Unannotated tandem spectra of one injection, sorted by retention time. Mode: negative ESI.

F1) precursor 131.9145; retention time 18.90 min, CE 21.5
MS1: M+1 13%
99.9243	8
100.9321	6
115.9194	100

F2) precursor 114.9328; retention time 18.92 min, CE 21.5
68.9943	16
97.9300	10
99.9243	63
114.9327	100

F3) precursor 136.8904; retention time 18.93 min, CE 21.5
72.0232	1
93.0332	16
136.8905	100

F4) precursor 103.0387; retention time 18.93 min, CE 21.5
57.0331	100
59.0487	25
99.9242	16
100.9245	31
103.0385	36

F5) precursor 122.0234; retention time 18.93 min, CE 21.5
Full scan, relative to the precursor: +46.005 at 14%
73.9245	4
94.0284	27
122.0235	100

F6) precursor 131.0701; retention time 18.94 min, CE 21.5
68.9515	48
68.9557	72
85.0643	14
87.0436	32
98.9377	10
99.9245	39
113.0228	7
113.9248	100
117.8475	4
131.0700	25

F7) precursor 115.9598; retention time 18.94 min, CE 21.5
99.9243	100
115.9613	6

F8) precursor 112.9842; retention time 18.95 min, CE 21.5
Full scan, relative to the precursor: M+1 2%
68.9942	100
112.9842	9

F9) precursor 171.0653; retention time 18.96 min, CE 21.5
56.0724	6
109.0644	18
111.0800	12
115.9190	9
127.0750	100
127.1112	15
143.0089	7
171.0657	50

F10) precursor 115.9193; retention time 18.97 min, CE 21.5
99.9244	11
115.9194	100

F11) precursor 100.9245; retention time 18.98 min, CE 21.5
99.9244	29
100.9246	33
100.9322	100
100.9669	1

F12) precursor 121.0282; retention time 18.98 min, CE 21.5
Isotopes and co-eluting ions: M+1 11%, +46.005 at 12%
59.9095	2
70.9111	4
70.9152	6
94.0283	7
121.0282	100

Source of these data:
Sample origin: Solanum lycopersicum
Mass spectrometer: Thermo Q Exactive Plus Orbitrap
Preparation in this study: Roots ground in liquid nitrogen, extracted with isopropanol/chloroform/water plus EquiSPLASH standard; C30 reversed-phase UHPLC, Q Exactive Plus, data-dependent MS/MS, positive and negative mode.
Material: roots
Strain: Moneymaker
Treatment: control (no waterlogging)
Method: C30 reversed phase, negative mode
Extract: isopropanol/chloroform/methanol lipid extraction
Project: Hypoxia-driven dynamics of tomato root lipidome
